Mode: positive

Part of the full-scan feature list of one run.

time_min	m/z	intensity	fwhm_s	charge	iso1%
5.71	184.985	7.1e1	32	-	-
5.75	477.189	3.4e1	11	-	-
5.75	575.163	3.1e1	5	-	-
5.77	592.176	1.2e2	6	1	48
5.77	695.105	6.7e1	5	-	-
5.77	125.965	4.4e1	86	-	-
5.78	369.115	6.3e2	6	1	24
5.78	207.064	1.6e2	5	-	-
5.78	443.044	9.6e1	5	-	-
5.78	445.041	5.5e1	6	-	-
5.80	111.018	1.0e2	5	-	-
5.80	112.015	3.5e1	6	-	-
5.85	154.968	4.3e1	54	-	-
5.85	128.953	3.2e1	17	-	-
5.85	112.958	2.9e1	60	-	-
5.88	551.123	6.7e1	4	-	-
5.90	139.988	5.2e1	10	-	-
5.92	111.018	8.2e1	7	-	-
5.92	112.016	4.2e1	6	-	-
5.92	142.990	3.5e1	16	-	-
5.97	133.975	5.1e1	72	-	-
6.02	114.966	2.9e1	11	-	-
6.04	550.039	6.5e1	6	-	-
6.04	234.098	5.3e1	7	-	-
6.05	534.041	7.6e2	4	1	22
6.05	236.112	5.1e2	4	1	14
6.05	398.163	2.7e2	4	-	-
6.05	451.074	2.3e2	4	-	-
6.05	218.103	1.7e2	6	-	-
6.05	532.043	1.1e2	5	-	-
6.05	138.128	9.3e1	4	-	-
6.05	252.107	6.4e1	7	-	-
6.05	400.163	4.6e1	4	-	-
6.05	170.100	4.3e1	4	-	-
6.05	455.084	3.9e1	4	-	-
6.07	414.157	5.7e1	5	-	-
6.07	371.991	5.3e1	5	-	-
6.07	552.026	4.4e1	5	-	-
6.07	187.924	2.8e1	30	-	-
6.16	140.991	7.6e1	22	-	-
6.16	187.924	2.8e1	30	-	-
6.17	133.976	4.6e1	14	-	-
6.19	117.960	1.2e2	481	-	-
6.21	128.954	3.2e1	15	-	-
6.24	139.986	5.6e1	51	-	-
6.24	114.971	3.0e1	12	-	-
6.26	182.961	3.1e1	29	-	-
6.29	184.986	7.7e1	66	-	-
6.29	182.964	2.8e1	7	-	-
6.31	108.962	3.3e1	80	-	-
6.34	133.974	4.4e1	10	-	-
6.36	140.991	7.4e1	7	-	-
6.36	130.966	4.2e1	68	-	-
6.46	140.994	7.3e1	12	-	-
6.48	133.975	5.9e1	80	-	-
6.48	154.964	3.6e1	6	-	-
6.48	112.016	3.0e1	5	-	-
6.50	111.018	9.8e1	7	-	-
6.53	125.965	4.6e1	97	-	-
6.60	139.989	3.9e1	16	-	-
6.65	140.990	6.9e1	7	-	-
6.68	140.951	7.4e1	26	-	-
6.68	100.959	3.2e1	58	-	-
6.79	140.993	6.6e1	7	-	-
6.79	112.016	5.3e1	8	-	-
6.80	145.955	8.0e1	147	-	-
6.80	154.967	4.4e1	130	-	-
6.85	115.964	2.4e2	522	-	-
6.87	112.959	3.7e1	35	-	-
6.90	186.982	3.2e1	8	-	-
6.97	112.956	2.9e1	14	-	-
6.99	185.981	2.8e1	19	-	-
7.04	185.923	3.0e1	13	-	-
7.07	158.961	1.4e2	410	-	-
7.13	243.886	2.8e1	10	-	-
7.14	114.967	3.3e1	13	-	-
7.14	155.001	2.8e1	5	-	-
7.19	112.960	3.2e1	13	-	-
7.23	111.017	1.3e2	7	-	-
7.23	140.990	7.7e1	23	-	-
7.23	112.016	5.4e1	6	-	-
7.28	130.967	4.0e1	24	-	-
7.31	101.965	6.1e1	216	-	-
7.33	187.925	4.1e1	81	-	-
7.35	185.986	2.9e1	45	-	-
7.40	322.992	3.9e1	10	-	-
7.41	117.961	1.1e2	8	-	-
7.47	322.987	4.8e1	11	1	21
7.47	396.219	3.3e1	13	-	-
7.55	135.971	3.2e1	41	-	-
7.60	184.986	7.6e1	31	-	-
7.60	139.984	4.7e1	9	-	-
7.62	141.959	1.2e2	330	-	-
7.62	137.964	5.7e1	215	-	-
7.64	125.963	3.4e1	8	-	-
7.70	187.924	3.0e1	9	-	-
7.72	111.018	1.4e2	6	-	-
7.72	112.015	6.1e1	6	-	-
7.81	114.963	3.1e1	9	-	-
7.84	184.985	8.2e1	24	-	-
7.84	243.882	3.6e1	7	-	-
7.87	140.991	7.5e1	46	-	-
7.87	100.958	2.8e1	21	-	-
7.92	112.958	3.5e1	64	-	-
7.94	128.952	3.6e1	104	-	-
7.96	140.994	6.7e1	16	-	-
7.98	241.885	2.8e1	11	-	-
8.03	187.926	3.2e1	9	-	-
8.04	523.119	4.6e1	8	-	-
8.04	447.180	4.3e1	16	-	-
8.04	519.117	3.9e1	20	-	-
8.06	521.112	8.1e1	9	1	28
8.06	482.225	7.4e1	18	1	23
8.06	518.114	7.0e1	15	-	-
8.06	335.057	4.3e1	16	-	-
8.06	112.956	3.1e1	13	-	-
8.08	317.046	3.3e1	15	-	-
8.09	186.956	4.6e1	6	-	-
8.09	185.983	2.9e1	9	-	-
8.13	112.015	5.6e1	4	-	-
8.15	184.925	2.8e1	24	-	-
8.18	518.106	4.9e1	6	-	-
8.20	408.989	7.2e1	12	-	-
8.21	140.990	6.8e1	11	-	-
8.25	111.018	2.5e2	5	-	-
8.25	112.016	1.2e2	4	-	-
8.26	145.953	8.8e1	29	-	-
8.26	114.966	3.4e1	31	-	-
8.30	140.953	7.9e1	165	-	-
8.30	243.885	3.7e1	9	-	-
8.40	140.994	6.8e1	17	-	-
8.45	182.960	3.4e1	9	-	-
8.47	125.965	4.3e1	148	-	-
8.54	241.887	2.9e1	9	-	-
8.55	140.988	6.8e1	8	-	-
8.57	137.964	5.5e1	27	-	-
8.59	101.009	5.8e1	81	-	-
8.59	187.923	3.8e1	36	-	-
8.60	130.966	3.3e1	56	-	-
8.69	568.266	4.2e1	9	-	-
8.69	114.967	3.8e1	34	-	-
8.69	390.977	3.3e1	7	-	-
8.71	500.136	4.1e1	12	-	-
8.71	187.927	3.7e1	18	-	-
8.71	607.149	3.5e1	12	-	-
8.71	317.049	2.8e1	9	-	-
8.74	113.964	1.2e2	392	-	-
8.76	145.952	7.4e1	13	-	-
8.76	139.987	4.0e1	15	-	-
8.77	101.965	5.4e1	85	-	-
8.83	186.985	4.0e1	12	-	-
8.83	241.885	3.0e1	8	-	-
8.86	112.016	8.0e1	9	-	-
8.86	112.958	3.5e1	56	-	-
8.86	335.061	3.4e1	8	-	-
8.89	147.941	2.9e1	9	-	-
8.91	145.955	9.0e1	21	-	-
9.00	243.886	3.9e1	30	-	-
9.03	111.018	1.8e2	5	-	-
9.05	154.967	4.5e1	38	-	-
9.05	486.097	3.7e1	8	-	-
9.06	432.234	5.3e1	4	-	-
9.17	419.223	5.2e1	12	-	-
9.17	241.883	3.6e1	27	-	-
9.18	369.163	3.2e1	16	-	-
9.20	387.176	1.1e3	15	1	28
9.20	466.219	1.6e2	14	-	-
9.20	404.204	1.4e2	15	1	24
9.20	489.102	1.1e2	14	1	33
9.20	105.069	1.1e2	13	1	13
9.20	488.258	8.5e1	7	-	-
9.20	267.120	5.1e1	14	-	-
9.20	281.099	3.9e1	14	-	-
9.20	409.156	3.5e1	7	-	-
9.20	490.115	3.5e1	11	-	-
9.20	790.375	2.9e1	4	1	52
9.22	418.219	2.1e2	15	-	-
9.22	121.064	1.7e2	15	1	12
9.22	474.249	1.6e2	14	1	33
9.22	323.039	6.5e1	16	-	-
9.22	222.050	2.8e1	13	-	-
9.35	139.989	4.5e1	47	-	-
9.39	243.882	4.1e1	16	-	-
9.40	114.962	3.6e1	18	-	-
9.52	140.991	6.4e1	14	-	-
9.54	112.016	5.5e1	11	-	-
9.56	241.884	3.6e1	13	-	-
9.56	182.962	3.4e1	46	-	-
9.57	114.966	4.2e1	33	-	-
9.63	135.971	2.9e1	13	-	-
9.68	187.925	3.8e1	66	-	-
9.71	137.964	5.4e1	145	-	-
9.73	100.958	2.8e1	22	-	-
9.74	154.965	3.0e1	23	-	-
9.83	145.955	7.9e1	177	-	-
9.83	243.883	5.8e1	8	-	-
9.86	241.883	4.3e1	14	1	26
9.86	112.955	2.9e1	6	-	-
9.93	140.990	8.0e1	17	-	-
9.93	112.015	6.7e1	5	-	-
10.07	142.990	3.2e1	36	-	-
10.14	140.991	6.8e1	23	-	-
10.14	184.925	3.1e1	19	-	-
10.19	139.987	5.5e1	43	-	-
10.20	187.923	3.1e1	9	-	-
10.22	191.179	9.8e1	12	1	16
10.22	346.294	7.1e1	9	-	-
10.22	135.116	6.9e1	12	-	-
10.22	297.241	4.3e1	10	-	-
10.22	209.190	3.5e1	13	-	-
10.22	332.278	3.4e1	14	-	-
10.24	253.215	1.1e2	13	1	18
10.25	111.018	2.0e2	5	-	-
10.31	346.290	4.5e1	6	-	-
10.32	376.303	3.2e1	14	-	-
10.41	187.922	3.1e1	13	-	-
10.44	112.959	3.1e1	36	-	-
10.49	187.926	2.8e1	13	-	-
10.53	140.994	6.3e1	9	-	-
10.54	354.280	3.7e1	10	-	-
10.56	354.285	3.4e1	10	1	24
10.59	112.016	7.8e1	9	-	-
10.61	140.989	7.5e1	14	-	-
10.66	182.959	3.0e1	9	-	-
10.70	140.951	4.7e1	19	-	-
10.71	112.016	6.1e1	5	-	-
10.75	243.883	5.8e1	53	-	-
10.85	111.018	2.4e2	4	-	-
10.85	112.016	1.0e2	6	-	-
10.85	140.995	6.0e1	9	-	-
10.90	140.957	4.2e1	10	-	-
10.95	111.018	2.0e2	4	-	-
10.95	112.016	8.2e1	4	-	-
10.99	187.924	3.4e1	62	-	-
11.02	140.992	7.3e1	22	-	-
11.04	140.953	4.1e1	11	-	-
11.10	154.965	3.5e1	17	-	-
11.17	243.884	6.6e1	27	-	-
11.17	241.885	5.3e1	28	-	-
11.17	140.951	3.5e1	37	-	-
11.21	149.934	3.1e1	9	-	-
11.39	243.881	5.8e1	8	-	-
11.39	182.965	3.0e1	9	-	-
11.46	243.886	6.3e1	5	1	23
11.55	245.881	3.4e1	55	-	-
11.58	111.520	2.8e1	13	-	-
11.61	140.990	7.0e1	28	-	-
11.65	112.016	7.5e1	14	-	-
11.65	100.958	2.8e1	22	-	-
11.68	111.018	1.8e2	13	-	-
11.68	184.985	8.0e1	270	1	18
11.70	142.991	3.2e1	15	-	-
11.73	241.884	4.8e1	45	-	-
11.78	141.960	8.1e1	81	-	-
11.82	101.965	5.7e1	140	-	-
11.85	140.954	2.9e1	11	-	-
11.94	137.967	3.3e1	14	-	-
11.97	111.018	2.3e2	5	-	-
11.97	112.016	1.0e2	5	-	-
11.97	111.520	2.9e1	5	-	-
11.99	140.992	7.7e1	62	-	-
12.02	528.406	5.2e1	10	-	-
12.04	484.381	5.8e1	9	-	-
12.04	140.951	3.0e1	26	-	-
12.06	396.327	2.9e1	6	-	-
12.09	440.356	5.1e1	8	-	-
12.13	112.016	6.4e1	9	-	-
12.13	186.980	3.5e1	9	-	-
12.23	145.956	6.1e1	7	-	-
12.23	241.882	4.3e1	17	-	-
12.26	111.017	2.1e2	4	-	-
12.31	182.962	3.6e1	59	-	-
12.31	133.976	3.4e1	11	-	-
12.33	245.881	3.4e1	38	-	-
12.38	111.018	1.7e2	7	-	-
12.38	112.016	8.3e1	8	-	-
12.38	243.883	7.2e1	47	-	-
12.38	101.071	2.8e1	18	-	-
12.41	140.953	2.8e1	30	-	-
12.47	145.955	7.5e1	141	-	-
12.55	245.881	4.1e1	8	-	-
12.57	112.015	1.2e2	18	-	-
12.57	371.105	3.9e1	8	-	-
12.57	241.886	3.2e1	10	-	-
12.58	371.097	3.9e1	8	-	-
12.58	182.960	3.5e1	13	-	-
12.60	140.988	6.2e1	7	-	-
12.60	279.156	4.2e1	6	-	-
12.60	186.979	3.9e1	20	-	-
12.62	149.023	7.1e1	10	1	14
12.62	205.085	3.4e1	7	-	-
12.62	142.989	3.2e1	10	-	-
12.62	101.069	3.0e1	9	-	-
12.62	381.086	3.0e1	7	-	-
12.64	158.961	3.4e1	27	-	-
12.64	154.967	3.2e1	42	-	-
12.67	184.987	7.8e1	14	-	-
12.74	158.964	3.4e1	30	-	-
12.77	100.958	3.1e1	19	-	-
12.82	241.883	4.3e1	19	-	-
12.84	133.975	4.5e1	44	-	-
12.89	140.994	5.5e1	12	-	-
12.96	245.879	3.3e1	20	-	-
13.11	142.990	2.8e1	22	-	-
13.13	112.016	1.2e2	8	-	-
13.13	111.519	4.1e1	5	-	-
13.15	111.018	2.5e2	6	-	-
13.15	243.885	8.7e1	53	-	-
13.15	139.987	5.2e1	158	-	-
13.15	241.884	4.3e1	13	-	-
13.21	101.071	3.3e1	47	-	-
13.25	184.986	7.2e1	47	-	-
13.28	139.989	4.4e1	16	-	-
13.28	245.882	3.7e1	41	-	-
13.37	140.991	7.6e1	39	-	-
13.37	101.072	3.3e1	12	-	-
13.45	141.959	4.7e1	15	-	-
13.52	186.981	3.6e1	27	-	-
13.52	245.878	3.4e1	27	-	-
13.59	133.974	4.4e1	61	-	-
13.64	241.882	3.5e1	41	-	-
13.66	111.018	2.9e2	10	-	-
13.66	111.520	3.4e1	6	-	-
13.72	184.985	6.6e1	69	-	-
13.76	112.016	1.1e2	10	-	-
13.76	139.988	4.7e1	74	-	-
13.77	790.580	4.4e1	6	-	-
13.83	186.979	4.1e1	21	-	-
13.83	570.458	3.9e1	11	-	-
13.84	746.565	5.5e1	16	-	-
13.84	141.957	4.1e1	14	-	-
13.88	702.536	7.8e1	17	-	-
13.93	245.877	4.1e1	11	-	-
13.94	658.511	8.9e1	28	1	42
13.98	614.482	8.0e1	35	1	38
14.01	570.455	9.7e1	30	1	34
14.01	140.996	5.6e1	11	-	-
14.05	526.427	7.9e1	30	1	33
14.08	746.559	4.5e1	10	-	-
14.10	445.119	1.2e2	8	1	42
14.10	494.172	6.1e1	8	-	-
14.10	371.102	4.7e1	7	-	-
14.10	297.084	4.2e1	11	-	-
14.10	141.959	4.0e1	36	-	-
14.10	464.125	2.8e1	4	-	-
14.11	746.559	4.5e1	10	-	-
14.11	149.935	2.9e1	15	-	-
14.15	245.877	4.6e1	12	-	-
14.17	140.988	6.1e1	6	-	-
14.20	245.880	3.8e1	12	-	-
14.28	570.451	8.0e1	16	1	38
14.34	241.883	3.2e1	18	-	-
14.34	527.438	3.0e1	9	-	-
14.39	482.403	5.0e1	29	1	39
14.47	186.980	2.8e1	20	-	-
14.51	112.016	6.7e1	7	-	-
14.51	147.932	3.1e1	15	-	-
14.59	570.462	4.6e1	14	-	-
14.61	427.380	5.2e1	22	1	45
14.62	140.991	4.6e1	11	-	-
14.66	241.883	3.5e1	13	-	-
14.66	482.404	3.3e1	13	-	-
14.68	256.264	1.1e2	9	-	-
14.69	141.958	3.5e1	7	-	-
14.81	101.070	5.9e1	63	-	-
14.83	111.018	2.1e2	6	-	-
14.85	270.278	1.3e2	6	-	-
14.90	282.278	1.6e2	6	-	-
14.90	283.277	5.0e1	7	-	-
14.95	658.506	3.5e1	10	-	-
14.96	526.432	3.3e1	12	-	-
14.98	149.937	3.1e1	9	-	-
15.03	133.974	6.1e1	8	-	-
15.03	526.424	3.8e1	8	-	-
15.07	241.886	3.8e1	16	-	-
15.08	135.971	3.1e1	18	-	-
15.08	244.882	2.9e1	9	-	-
15.08	338.338	2.8e1	5	-	-
15.10	182.961	8.7e1	110	1	23
15.10	100.959	3.6e1	19	-	-
15.12	245.879	6.8e1	59	-	-
15.13	111.018	3.0e2	12	-	-
15.13	112.016	1.3e2	13	-	-
15.13	111.521	4.2e1	10	-	-
15.15	139.988	5.2e1	43	-	-
15.17	100.011	1.1e2	41	-	-
15.20	141.960	5.4e1	46	-	-
15.24	101.507	7.5e1	43	-	-
15.24	241.884	3.4e1	17	-	-
15.25	184.984	6.3e1	50	-	-
15.27	100.507	4.3e2	49	-	-
15.29	243.884	1.5e2	77	-	-
15.29	101.009	6.8e1	42	-	-
15.31	138.978	1.1e2	44	-	-
15.31	113.965	8.3e1	33	-	-
15.31	223.988	3.5e1	32	-	-
15.31	149.931	3.0e1	17	-	-
15.32	115.964	2.2e2	37	-	-
15.32	117.961	1.0e2	36	-	-
15.32	284.909	3.3e1	27	-	-
